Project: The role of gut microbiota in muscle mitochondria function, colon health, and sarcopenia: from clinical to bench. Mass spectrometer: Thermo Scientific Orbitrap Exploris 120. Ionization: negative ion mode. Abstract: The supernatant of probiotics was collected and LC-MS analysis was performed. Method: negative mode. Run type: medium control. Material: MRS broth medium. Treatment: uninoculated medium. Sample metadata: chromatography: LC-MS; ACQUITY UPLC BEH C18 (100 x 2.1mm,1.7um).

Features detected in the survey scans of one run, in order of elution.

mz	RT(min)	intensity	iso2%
441.2	3.36	1.7e5	-
642.3	3.36	1.5e5	-
400.2	3.36	1.3e5	-
195.1	3.36	1.2e5	-
501.2	3.36	1.2e5	-
237.1	3.36	1.2e5	-
689.3	3.36	9.2e4	-
496.2	3.36	8.6e4	-
94.0	3.36	7.1e4	-
457.2	3.36	7.0e4	-
465.2	3.36	6.1e4	-
858.4	3.36	5.6e4	-
319.1	3.36	4.3e4	-
242.1	3.37	1.6e6	-
794.4	3.37	6.9e5	-
511.3	3.37	3.2e5	-
455.3	3.37	3.1e5	-
458.2	3.37	3.0e5	-
342.1	3.37	2.9e5	-
312.1	3.37	2.5e5	-
600.3	3.37	2.5e5	-
545.2	3.37	2.3e5	-
511.8	3.37	2.2e5	-
104.0	3.37	2.2e5	-
472.2	3.37	2.1e5	-
641.8	3.37	1.8e5	-
444.2	3.38	1.3e6	-
367.1	3.38	1.0e6	-
187.1	3.38	4.8e5	-
320.1	3.38	3.2e5	-
519.2	3.38	1.5e5	-
313.2	3.40	1.0e6	-
255.1	3.40	1.0e6	-
235.1	3.40	9.0e5	-
227.1	3.40	8.0e5	-
97.0	3.40	5.5e5	-
267.1	3.40	4.5e5	-
324.1	3.40	2.0e5	-
507.1	3.41	1.7e6	-
538.1	3.42	1.4e6	-
374.1	3.42	1.1e6	-
257.1	3.42	1.0e6	-
522.0	3.42	8.7e5	-
589.1	3.42	7.8e5	-
360.1	3.42	3.7e5	-
990.1	3.43	1.7e6	-
1014.0	3.43	1.4e6	-
303.1	3.43	1.3e6	-
127.0	3.43	1.1e6	-
1096.0	3.43	1.0e6	-
1125.1	3.43	7.8e5	-
1038.0	3.43	7.5e5	-
198.1	3.43	6.8e5	-
1120.0	3.43	5.4e5	-
929.5	3.43	4.5e5	-
891.5	3.43	3.8e5	-
698.0	3.44	1.6e6	-
1043.1	3.44	1.5e6	-
1009.0	3.44	1.4e6	-
1149.0	3.44	1.3e6	-
79.4	3.44	1.3e6	-
780.0	3.44	1.2e6	-
862.0	3.44	1.1e6	-
792.0	3.44	1.0e6	-
891.0	3.44	8.4e5	-
288.0	3.44	8.4e5	-
370.0	3.44	8.2e5	-
806.5	3.44	8.0e5	-
809.5	3.44	7.5e5	-
809.0	3.44	7.5e5	-
956.0	3.44	7.4e5	-
1002.1	3.44	7.3e5	-
779.0	3.44	7.1e5	-
739.5	3.44	7.1e5	-
915.0	3.44	6.5e5	-
932.5	3.44	6.0e5	-
862.5	3.44	5.9e5	-
944.0	3.44	5.4e5	-
973.0	3.44	5.3e5	-
803.1	3.44	5.1e5	-
944.5	3.44	4.3e5	-
903.5	3.44	4.1e5	-
967.0	3.44	3.4e5	-
1091.0	3.45	9.8e5	-
376.1	3.45	9.6e5	-
373.0	3.45	9.5e5	-
751.0	3.45	8.7e5	-
920.0	3.45	8.1e5	-
927.0	3.45	7.8e5	-
833.0	3.45	7.8e5	-
616.0	3.45	7.4e5	-
821.5	3.45	6.4e5	-
294.1	3.45	6.1e5	-
874.5	3.45	5.5e5	-
985.5	3.45	4.9e5	-
874.0	3.45	4.9e5	-
768.5	3.45	4.8e5	-
861.0	3.45	4.5e5	-
649.0	3.45	4.3e5	-
856.1	3.46	1.7e6	-
591.0	3.46	1.3e6	-
780.5	3.46	1.0e6	-
845.0	3.46	8.0e5	-
938.1	3.46	7.9e5	-
269.1	3.46	7.0e5	-
657.5	3.46	6.3e5	-
763.0	3.46	5.4e5	-
698.5	3.46	4.9e5	-
792.5	3.46	4.6e5	-
403.0	3.46	4.4e5	-
505.1	3.47	1.2e6	-
341.1	3.47	1.1e6	-
423.1	3.47	9.6e5	-
183.0	3.47	9.6e5	-
468.0	3.47	8.1e5	-
222.0	3.47	8.0e5	-
187.1	3.47	7.1e5	-
710.0	3.47	7.0e5	-
251.1	3.47	6.5e5	-
463.2	3.47	6.3e5	-
545.2	3.47	2.1e5	-
263.0	3.48	1.2e6	-
653.3	3.48	9.1e5	-
377.1	3.48	4.2e5	-
158.0	3.48	4.1e5	-
681.0	3.48	4.0e5	-
304.0	3.48	3.5e5	-
679.3	3.48	2.5e5	-
226.1	3.49	1.5e6	-
370.2	3.49	1.3e6	-
191.1	3.49	1.2e6	-
710.4	3.49	1.1e6	-
344.2	3.49	1.1e6	-
247.0	3.49	1.0e6	-
321.1	3.49	7.2e5	-
273.1	3.49	7.0e5	-
624.3	3.49	3.8e5	-
485.2	3.49	3.8e5	-
569.3	3.49	2.1e5	-
149.0	3.49	2.0e5	-
286.2	3.51	1.1e6	-
147.0	3.51	1.1e6	-
724.4	3.51	8.5e5	-
129.0	3.51	6.9e5	-
372.1	3.51	6.6e5	-
220.1	3.51	4.4e5	-
466.2	3.51	4.3e5	-
339.1	3.51	3.7e5	-
481.2	3.51	3.6e5	-
239.1	3.51	3.5e5	-
313.2	3.51	2.4e5	-
211.1	3.51	2.1e5	-
436.2	3.51	1.8e5	-
582.3	3.51	1.7e5	-
547.3	3.51	1.7e5	-
338.1	3.51	1.4e5	-
494.2	3.51	1.2e5	-
523.2	3.52	1.0e6	-
429.2	3.52	9.9e5	-
281.1	3.52	9.0e5	-
193.0	3.52	7.1e5	-
242.1	3.52	6.9e5	-
319.1	3.52	6.9e5	-
415.2	3.52	4.2e5	-
337.1	3.52	3.2e5	-
323.1	3.52	3.0e5	-
945.4	3.52	2.8e5	-
363.1	3.52	2.7e5	-
420.1	3.52	2.2e5	-
683.4	3.52	2.2e5	-
333.1	3.52	1.8e5	-
241.1	3.53	1.2e6	-
272.1	3.53	9.6e5	-
441.2	3.53	9.2e5	-
633.3	3.53	6.2e5	-
369.2	3.53	5.8e5	-
666.4	3.53	3.5e5	-
157.0	3.53	2.3e5	-
90.0	3.53	1.8e5	-
117.0	3.53	1.4e5	-
578.3	3.53	1.4e5	-
573.3	3.53	9.8e4	-
617.3	3.53	9.5e4	-
216.1	3.54	1.8e6	-
516.2	3.54	1.4e6	-
262.1	3.54	8.4e5	-
392.2	3.54	7.4e5	-
393.2	3.54	5.0e5	-
144.1	3.54	3.6e5	-
175.0	3.54	2.7e5	-
602.3	3.54	2.5e5	-
691.3	3.54	1.9e5	-
134.1	3.54	7.1e4	-
232.1	3.55	1.6e6	-
590.3	3.55	1.3e6	-
400.1	3.55	5.0e5	-
287.1	3.55	3.4e5	-
283.3	3.55	3.1e5	-
184.1	3.55	2.2e5	-
182.0	3.55	2.0e5	-
492.2	3.55	2.0e5	-
574.2	3.55	1.1e5	-
559.3	3.56	1.6e6	-
156.0	3.56	1.3e6	-
455.2	3.56	1.2e6	-
428.2	3.56	1.1e6	-
128.0	3.56	1.0e6	-
180.1	3.56	7.7e5	-
221.1	3.56	7.3e5	-
556.2	3.56	5.1e5	-
493.2	3.56	3.3e5	-
738.3	3.56	3.2e5	-
557.3	3.56	3.0e5	-
83.0	3.56	2.9e5	-
324.1	3.56	2.8e5	-
135.0	3.56	2.4e5	-
234.1	3.56	2.2e5	-
581.3	3.56	1.9e5	-
661.3	3.56	1.9e5	-
534.2	3.56	1.9e5	-
275.1	3.56	1.8e5	-
564.3	3.56	1.7e5	-
719.3	3.56	1.5e5	-
482.2	3.56	1.4e5	-
126.1	3.56	1.2e5	-
327.2	3.56	1.1e5	-
331.1	3.56	1.0e5	-
112.0	3.56	1.0e5	-
596.3	3.56	9.6e4	-
790.9	3.56	9.2e4	-
643.3	3.56	9.0e4	-
299.1	3.57	1.6e6	-
422.2	3.57	1.5e6	-
367.1	3.57	1.1e6	-
285.1	3.57	7.6e5	-
489.2	3.57	7.3e5	-
609.3	3.57	7.0e5	-
703.3	3.57	6.8e5	-
278.1	3.57	6.6e5	-
255.2	3.57	5.7e5	17
378.2	3.57	5.4e5	-
329.1	3.57	5.1e5	-
458.2	3.57	4.1e5	-
668.3	3.57	3.9e5	-
253.1	3.57	3.8e5	-
577.8	3.57	3.7e5	-
185.1	3.57	3.3e5	-
238.1	3.57	3.3e5	-
602.3	3.57	2.7e5	-
682.3	3.57	2.4e5	-
434.2	3.57	2.2e5	-
479.2	3.57	1.5e5	-
153.0	3.57	1.4e5	-
790.4	3.57	1.4e5	-
681.3	3.57	1.1e5	-
899.4	3.57	1.1e5	-
199.1	3.57	8.3e4	-
136.1	3.57	7.1e4	-
172.1	3.58	1.4e6	-
301.1	3.58	1.0e6	-
586.3	3.58	7.5e5	-
519.3	3.58	6.5e5	-
577.3	3.58	5.5e5	-
158.0	3.58	5.1e5	-
267.1	3.58	4.1e5	-
546.2	3.58	3.7e5	-
168.0	3.58	3.5e5	-
470.2	3.58	2.9e5	-
204.0	3.58	2.7e5	-
626.3	3.58	2.5e5	-
328.1	3.58	2.4e5	-
410.1	3.58	2.3e5	-
511.3	3.58	2.3e5	-
387.2	3.58	2.0e5	-
427.2	3.58	2.0e5	-
684.3	3.58	1.8e5	-
472.2	3.58	1.7e5	-
235.0	3.58	1.6e5	-
991.5	3.58	1.5e5	-
86.0	3.58	1.3e5	-
432.2	3.58	1.2e5	-
495.7	3.58	1.1e5	-
328.1	3.58	9.8e4	-
437.2	3.58	9.6e4	-
110.0	3.58	8.0e4	-
100.0	3.59	1.8e6	-
242.1	3.59	1.2e6	-
330.2	3.59	6.9e5	-
477.1	3.59	3.6e5	-
264.1	3.59	3.3e5	-
329.1	3.59	3.3e5	-
288.1	3.59	2.8e5	-
503.2	3.59	2.7e5	-
486.2	3.59	2.6e5	-
309.1	3.59	2.5e5	-
353.1	3.59	2.0e5	-
631.3	3.59	1.4e5	-
648.3	3.59	1.3e5	-
515.2	3.59	1.3e5	-
454.3	3.59	9.5e4	-
639.3	3.59	8.6e4	-
514.2	3.59	8.4e4	-
94.0	3.59	7.2e4	-
565.3	3.59	6.9e4	-
416.2	3.59	6.9e4	-
599.3	3.59	6.3e4	-
735.3	3.59	4.4e4	-
401.1	3.61	1.7e6	-
632.2	3.61	1.3e6	-
254.1	3.61	1.2e6	-
360.2	3.61	6.9e5	-
611.3	3.61	6.5e5	-
414.2	3.61	6.5e5	-
217.1	3.61	4.6e5	-
676.3	3.61	4.1e5	-
404.1	3.61	3.2e5	-
604.3	3.61	3.2e5	-
528.2	3.61	3.1e5	-
501.2	3.61	2.5e5	-
676.8	3.61	2.5e5	-
483.1	3.61	2.4e5	-
449.2	3.61	2.4e5	-
336.1	3.61	2.2e5	-
521.2	3.61	2.1e5	-
649.2	3.61	1.4e5	-
440.2	3.61	9.4e4	-
744.3	3.61	9.0e4	-
532.2	3.61	7.9e4	-
570.2	3.61	7.4e4	-
79.0	3.61	7.0e4	-
346.2	3.62	1.0e6	-
240.1	3.62	9.8e5	-
303.1	3.62	6.5e5	-
228.1	3.62	5.7e5	-
282.1	3.62	5.4e5	-
457.2	3.62	5.0e5	-
376.2	3.62	5.0e5	-
537.2	3.62	4.4e5	-
484.2	3.62	2.4e5	-
517.2	3.62	2.3e5	-
413.1	3.62	1.9e5	-
580.3	3.62	1.9e5	-
189.0	3.62	1.7e5	-
580.8	3.62	1.4e5	-
598.3	3.62	9.2e4	-
207.1	3.62	8.1e4	-
356.1	3.63	8.8e5	-
305.6	3.63	6.9e5	-
209.1	3.63	6.8e5	-
606.3	3.63	5.8e5	-
544.2	3.63	3.7e5	-
583.3	3.63	2.1e5	-
829.4	3.63	2.1e5	-
502.2	3.63	1.7e5	-
384.1	3.63	1.5e5	-
693.3	3.63	1.4e5	-
390.2	3.63	1.1e5	-
990.5	3.63	9.2e4	-
792.4	3.63	8.8e4	-
524.3	3.63	6.2e4	-
751.4	3.64	1.5e6	23
375.2	3.64	1.0e6	-
554.3	3.64	7.9e5	-
441.2	3.64	6.7e5	-
260.1	3.64	6.2e5	-
295.1	3.64	5.2e5	-
365.1	3.64	4.5e5	-
852.4	3.64	4.2e5	-
467.2	3.64	3.6e5	-
375.7	3.64	3.5e5	-
605.3	3.64	3.0e5	-
431.2	3.64	2.4e5	-
140.0	3.64	2.4e5	-
277.1	3.64	1.3e5	-
714.3	3.64	1.1e5	-
515.2	3.64	9.3e4	-
844.4	3.64	8.8e4	-
214.1	3.64	8.4e4	-
646.3	3.64	8.0e4	-
215.1	3.65	3.1e5	-
421.7	3.65	3.0e5	-
671.3	3.65	2.8e5	-
368.1	3.65	2.3e5	-
447.2	3.65	2.2e5	-
665.3	3.65	1.5e5	-
335.1	3.65	1.1e5	-
125.0	3.66	1.8e6	-
381.2	3.66	1.7e6	-
302.1	3.66	1.6e6	-
225.1	3.66	1.4e6	-
373.2	3.66	1.3e6	-
571.1	3.66	9.4e5	-
305.1	3.66	7.3e5	-
231.1	3.66	6.9e5	-
393.1	3.66	6.7e5	-
205.0	3.66	6.4e5	-
361.1	3.66	5.7e5	-
716.3	3.66	4.7e5	-
475.2	3.66	4.7e5	-
389.2	3.66	4.4e5	-
